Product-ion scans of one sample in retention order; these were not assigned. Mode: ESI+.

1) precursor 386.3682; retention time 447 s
strong (>30%): 368.389 369.393
medium (5-30%): 109.102 129.976 134.151 214.067 217.105 267.246 295.224 310.303 324.366 329.243 335.846 338.334 338.384 339.382 340.915 341.066 350.375 368.054 368.214 370.384 370.407 376.777 383.289 384.187 384.287 384.339

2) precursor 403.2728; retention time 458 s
strong (>30%): 171.142 283.267
medium (5-30%): 92.977 135.000 172.138 172.867 209.049 268.930 270.980 307.161 314.996 338.345 358.313 360.203 362.203 383.309 386.353 391.037 400.389 401.242 401.381 401.413

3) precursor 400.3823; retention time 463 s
strong (>30%): 352.397 364.391 382.402 383.407
medium (5-30%): 92.078 109.102 120.956 136.117 171.134 195.235 231.087 268.040 277.089 292.305 296.292 303.326 311.296 332.947 333.052 353.404 370.110 377.395 382.236 382.456 385.341 396.299 398.302 398.337

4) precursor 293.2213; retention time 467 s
strong (>30%): 160.134
medium (5-30%): 102.090 126.170 142.124 161.138 251.126 262.227 266.186 274.222 275.039 291.153 291.193

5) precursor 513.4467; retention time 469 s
strong (>30%): 239.238 240.236 257.247 510.344
medium (5-30%): 123.118 125.876 133.074 191.172 207.097 221.224 239.008 239.269 242.025 257.944 258.246 259.253 306.205 332.950 398.340 421.329 436.342 443.851 453.336 486.243 499.975 509.954 511.203 511.338

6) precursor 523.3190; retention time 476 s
strong (>30%): 99.045 188.099 226.956 481.369 499.980 520.377 520.413 521.346
medium (5-30%): 133.087 281.288 301.171 311.292 349.759 383.309 391.336 403.252 441.227 449.786 462.067 481.326 483.384 491.109 499.308 508.406 519.266 519.846 520.314 521.190

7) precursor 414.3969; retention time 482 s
strong (>30%): 396.419
medium (5-30%): 95.088 96.074 106.916 125.856 128.833 235.078 249.260 270.875 271.065 283.258 324.821 342.254 344.965 366.403 366.760 367.321 367.409 370.294 371.164 373.198 382.783 394.681 397.419 405.717 410.391 412.260 412.422

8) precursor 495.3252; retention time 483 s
strong (>30%): 134.965 135.002 255.096 287.988 310.840 364.790 367.295 376.951 407.238 437.412 442.106 455.144 457.230 458.137 460.726 461.383 472.337 493.216 493.303 493.533
medium (5-30%): 169.019 362.915 428.116 440.689 441.671 443.324 444.418 461.961

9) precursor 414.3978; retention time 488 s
strong (>30%): 396.418
medium (5-30%): 95.084 122.013 126.113 143.084 149.091 157.106 165.036 184.787 211.033 255.131 271.068 280.951 301.959 312.297 320.982 329.168 353.400 363.769 365.961 366.406 367.314 367.401 385.349 396.489 397.421 398.426 410.847

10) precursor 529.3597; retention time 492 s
strong (>30%): 135.918 136.113 172.034 226.948 253.143 354.124 361.667 392.779 404.170 414.794 419.011 425.738 426.197 468.567 488.469 493.318 493.482 495.320 495.397 507.113 509.463 518.022 521.083 522.656 525.348 526.365 527.388 527.563

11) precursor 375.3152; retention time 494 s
strong (>30%): 121.077 141.168 151.095 158.960 270.294 359.189 373.100 373.269 373.307
medium (5-30%): 133.084 152.102 177.054 200.999 269.280 306.970 335.287 339.039 373.204

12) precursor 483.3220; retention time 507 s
strong (>30%): 481.266 481.352
medium (5-30%): 92.967 129.989 145.934 221.752 229.140 233.847 237.114 248.137 270.315 296.330 298.289 311.665 312.111 332.951 335.384 367.356 381.458 402.399 402.427 435.235 441.287 465.364 467.117 480.551 481.437 481.512

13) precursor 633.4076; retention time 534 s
strong (>30%): 127.039 135.001 142.065 153.116 155.090 156.073 199.091 226.950 259.111 259.931 270.981 279.897 283.262 287.142 291.230 315.004 362.925 363.938 367.176 430.915 431.915 513.840 516.930 568.859 615.806 630.895 631.391 631.477

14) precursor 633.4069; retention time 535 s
strong (>30%): 149.825 158.977 185.077 192.922 203.041 223.018 244.121 247.133 264.898 270.965 271.089 271.168 362.927 389.892 430.914 435.242 449.672 534.023 542.924 547.361 571.149 611.326 630.377 630.662 630.702 630.910 631.440 633.403

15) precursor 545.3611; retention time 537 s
strong (>30%): 135.002 197.981 270.977 283.265 295.220 350.399 402.274 406.972 478.872 490.810 503.245 510.382 515.302 530.333 542.417 542.639 542.855 543.385 543.421 543.546
medium (5-30%): 367.187 388.852 419.119 432.875 468.346 474.939 480.484 509.470

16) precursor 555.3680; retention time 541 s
strong (>30%): 117.071 156.981 171.082 187.037 195.996 260.959 284.989 299.350 306.982 319.908 336.933 343.174 352.902 372.913 379.186 400.906 421.085 442.985 467.145 469.199 533.348 552.355 553.163 553.265 553.351 553.380 553.428 553.476

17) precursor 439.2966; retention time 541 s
strong (>30%): 436.900 437.235 437.487
medium (5-30%): 135.000 175.954 183.994 203.816 217.109 270.238 297.007 301.205 302.951 304.894 304.970 312.996 350.674 351.416 353.674 355.276 357.131 372.156 414.983 416.358 422.286 434.475 436.430 436.501 437.299

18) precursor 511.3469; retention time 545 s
strong (>30%): 203.075 266.081 270.984 286.300 288.929 302.262 314.338 319.175 319.307 343.225 354.814 358.320 378.899 382.716 413.249 425.181 426.852 428.210 441.194 441.296 441.775 443.198 493.316 508.338 508.554 509.241 509.340 509.411

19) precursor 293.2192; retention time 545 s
strong (>30%): 160.135
medium (5-30%): 80.029 91.076 102.092 119.073 140.108 142.117 151.912 158.115 158.963 159.132 161.136 180.029 182.109 202.109 209.087 215.044 226.955 236.133 272.202 272.697 273.226 274.223
weak (<5%): 151.876

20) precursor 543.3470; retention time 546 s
strong (>30%): 135.014 158.017 184.890 223.966 225.258 254.900 270.982 271.319 272.201 272.973 325.893 336.933 337.382 339.971 347.184 401.205 404.915 426.861 441.302 456.843 458.938 467.171 473.916 510.332 540.331 540.410 541.303 541.353

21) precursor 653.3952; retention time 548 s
strong (>30%): 95.084 134.998 172.036 175.016 191.239 203.061 220.062 225.141 270.971 331.173 362.933 378.897 381.297 382.984 393.234 425.263 448.942 451.374 476.727 481.339 509.418 510.425 516.947 540.396 607.196 632.602 650.172 650.424

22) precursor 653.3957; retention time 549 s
strong (>30%): 135.005 135.028 137.061 151.112 171.139 226.952 246.068 252.878 291.722 337.020 343.168 379.942 393.325 406.956 450.976 451.377 452.389 452.427 469.466 472.903 478.358 509.416 586.957 631.942 650.466 650.568 651.273 651.450

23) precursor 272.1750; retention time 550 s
strong (>30%): 115.009 135.002 136.005 202.994 270.313
medium (5-30%): 96.995 118.958 222.281 233.982

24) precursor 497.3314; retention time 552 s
strong (>30%): 158.963 226.951 294.940 297.236 426.227
medium (5-30%): 124.989 140.077 145.018 150.010 153.814 184.977 204.939 227.956 270.974 292.936 293.990 294.908 300.983 362.922 385.078 400.220 419.077 451.374 454.914 457.187 475.199 490.051 495.319

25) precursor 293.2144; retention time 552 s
strong (>30%): 158.965 160.134
medium (5-30%): 101.973 102.090 114.127 124.052 158.122 160.185 161.136 161.156 165.072 192.077 226.951 266.019 273.094 273.183 273.215 274.220 277.087 291.189
weak (<5%): 160.856 221.114

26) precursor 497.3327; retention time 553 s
strong (>30%): 226.949 495.246
medium (5-30%): 148.002 158.965 183.918 226.921 276.875 282.285 293.997 344.926 362.926 363.927 394.103 403.463 409.146 415.753 424.898 429.908 441.294 451.416 453.388 455.322 465.774 466.947 494.355 494.563 495.292 495.325

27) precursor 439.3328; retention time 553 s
strong (>30%): 437.235
medium (5-30%): 120.986 128.172 190.882 247.061 279.304 289.792 296.324 300.987 301.906 322.936 328.109 328.982 354.844 355.947 371.715 373.231 373.900 376.795 392.895 415.266 423.320 431.179 431.311 436.870 437.355 437.415

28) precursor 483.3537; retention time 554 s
strong (>30%): 481.103 481.266
medium (5-30%): 158.964 220.931 257.863 265.143 265.964 278.899 306.699 327.940 329.242 345.137 349.938 354.050 359.100 364.173 368.866 407.321 417.214 419.241 420.305 441.307 480.261 480.347 480.824 481.326 481.356 481.400

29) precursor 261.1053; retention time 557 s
strong (>30%): 208.138 209.145 214.129 217.141 219.072 220.071 257.710 259.076 259.111
medium (5-30%): 226.161

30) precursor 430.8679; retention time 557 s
strong (>30%): 226.952
medium (5-30%): 122.068 158.966 163.011 195.999 209.039 216.927 227.954 261.133 283.259 294.940 311.316 312.310 315.116 320.874 362.926 363.977 364.102 365.166 391.221 399.736 410.444 411.146 427.310 428.272 429.183 429.241 429.319

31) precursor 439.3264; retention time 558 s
strong (>30%): 298.037 437.231
medium (5-30%): 214.083 238.036 242.275 270.317 270.974 288.926 301.108 332.888 354.916 366.924 371.171 375.130 378.900 380.210 391.891 394.400 406.435 415.149 416.318 421.787 432.276 437.361 437.479

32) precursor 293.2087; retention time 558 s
strong (>30%): 158.963 160.135
medium (5-30%): 75.014 109.050 124.845 136.084 142.127 158.115 161.140 189.045 226.945 253.955 264.086 272.198 273.218 274.227 291.145

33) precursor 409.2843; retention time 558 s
strong (>30%): 135.002 158.967 169.103 185.105 196.015 196.888 200.971 214.007 226.948 251.980 270.979 271.982 293.050 324.993 340.151 353.228 384.291 406.748 407.190
medium (5-30%): 98.003 214.913

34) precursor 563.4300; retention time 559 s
strong (>30%): 141.164 175.134 197.230 226.954 255.268 313.305 362.931
medium (5-30%): 101.095 103.090 117.089 127.146 186.920 196.947 220.887 233.183 256.267 309.227 356.928 359.002 371.338 430.916 487.422 492.363 530.214 560.303 560.374 560.421 560.463

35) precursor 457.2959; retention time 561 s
strong (>30%): 139.015 140.983 195.033 226.948 233.091 282.148 298.085 303.894 315.182 345.212 390.914 393.006 399.088 413.841 455.195 455.229 455.332
medium (5-30%): 287.963 344.255 346.340 365.185 395.068

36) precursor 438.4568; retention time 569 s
strong (>30%): 135.006 137.038 161.127 242.287 268.307 270.309 279.329 284.333 296.957 298.347 298.715 370.089 371.177 411.103 418.258
medium (5-30%): 186.967 390.881 430.728

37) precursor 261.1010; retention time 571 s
strong (>30%): 122.091 208.767 224.075 237.034 259.075 259.115
medium (5-30%): 132.132 134.000 192.948 251.735

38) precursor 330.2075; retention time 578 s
strong (>30%): 148.976 158.963 173.217 191.062 203.108 207.960 213.096 231.090 244.948 249.126 253.184 259.078 260.954 262.145 262.952 289.138 328.083
medium (5-30%): 173.046 236.934 274.971 307.137

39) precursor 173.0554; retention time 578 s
strong (>30%): 107.071 132.070 132.993 135.159 155.059 158.116 158.971 159.099 160.109 160.132 163.803 171.063

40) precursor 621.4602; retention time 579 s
strong (>30%): 117.092 233.174 255.268 256.269 313.310 314.311
medium (5-30%): 113.132 123.949 159.134 175.131 176.138 197.224 226.953 254.753 254.890 270.986 312.295 367.259 368.282 371.348 420.896 430.391 521.073 590.724 604.386 617.892 619.416 621.462

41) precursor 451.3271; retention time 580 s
strong (>30%): 184.887 315.010 315.193 358.173 381.300 382.312 385.180 409.288 413.254 425.325 447.767 448.264 449.391
medium (5-30%): 229.180 230.979 385.305 386.360 444.720 449.200

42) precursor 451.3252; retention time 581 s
strong (>30%): 231.106 246.930 260.056 316.986 381.291 381.320 382.285 383.293 393.207 410.327 444.242 447.120 448.345 449.191 449.374
medium (5-30%): 135.002 137.834 314.967 315.002 315.200 328.704 347.084 375.145 402.146 403.888 413.157 449.293 451.328

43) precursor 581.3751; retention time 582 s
strong (>30%): 135.004 164.920 226.957 240.871 242.916 243.937 265.957 282.278 284.949 298.342 306.967 326.367 327.929 343.211 376.970 378.826 379.981 380.959 406.949 446.943 555.942 577.946 579.162 579.267 579.340 579.372 579.449 579.622

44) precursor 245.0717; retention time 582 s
strong (>30%): 107.963 148.098 158.959 163.962 243.040 243.078
medium (5-30%): 205.081

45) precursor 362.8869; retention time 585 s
strong (>30%): 226.952 361.151
medium (5-30%): 139.024 158.964 167.991 195.119 226.891 227.238 227.914 296.900 340.738 360.353 360.391 361.127
weak (<5%): 227.022 228.085 232.075 361.192

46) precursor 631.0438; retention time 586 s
strong (>30%): 203.117 226.950 270.979 293.959 362.921 374.270 430.908 627.460 627.969 628.480 629.275
medium (5-30%): 132.986 135.002 179.884 242.854 284.932 288.924 315.189 343.203 408.318 433.020 503.319 562.557 562.845 576.736 595.842 628.298 628.532

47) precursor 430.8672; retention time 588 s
strong (>30%): 226.952 362.925
medium (5-30%): 158.963 206.065 222.886 224.189 227.954 250.311 259.081 261.131 270.977 294.938 298.926 309.275 311.296 312.960 359.978 362.993 363.930 423.451 428.252 428.299 428.399 428.449 428.729 429.199 429.283 429.323

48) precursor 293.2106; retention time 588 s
strong (>30%): 158.964 160.134
medium (5-30%): 100.124 111.147 112.112 121.944 126.067 140.107 142.121 161.135 161.168 162.130 172.092 172.179 226.037 226.952 273.220 274.200 274.223 276.157 291.131

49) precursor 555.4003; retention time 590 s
strong (>30%): 109.103 135.003 144.940 205.192 216.929 226.945 234.015 268.050 268.973 270.980 290.211 308.941 331.925 352.912 420.969 429.326 438.969 489.695 506.873 543.383 552.349 552.456 552.627 552.905 553.352 553.380 553.440 555.400

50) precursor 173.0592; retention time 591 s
strong (>30%): 144.094 158.978 166.822 171.061 171.190

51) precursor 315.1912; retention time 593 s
strong (>30%): 164.951 176.942 184.887 208.988 211.843 242.940 268.862 313.215 313.361
medium (5-30%): 185.141 258.274 302.279 313.389

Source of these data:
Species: Homo sapiens
Acquired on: maXis
Preparation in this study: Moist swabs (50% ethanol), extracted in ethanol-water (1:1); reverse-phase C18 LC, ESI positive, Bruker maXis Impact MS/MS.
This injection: method: electrospray ionization (positive), C18 reverse phase, maXis Impact; extract: ethanol-water (1:1); clinical group: healthy; material: skin swab
Title: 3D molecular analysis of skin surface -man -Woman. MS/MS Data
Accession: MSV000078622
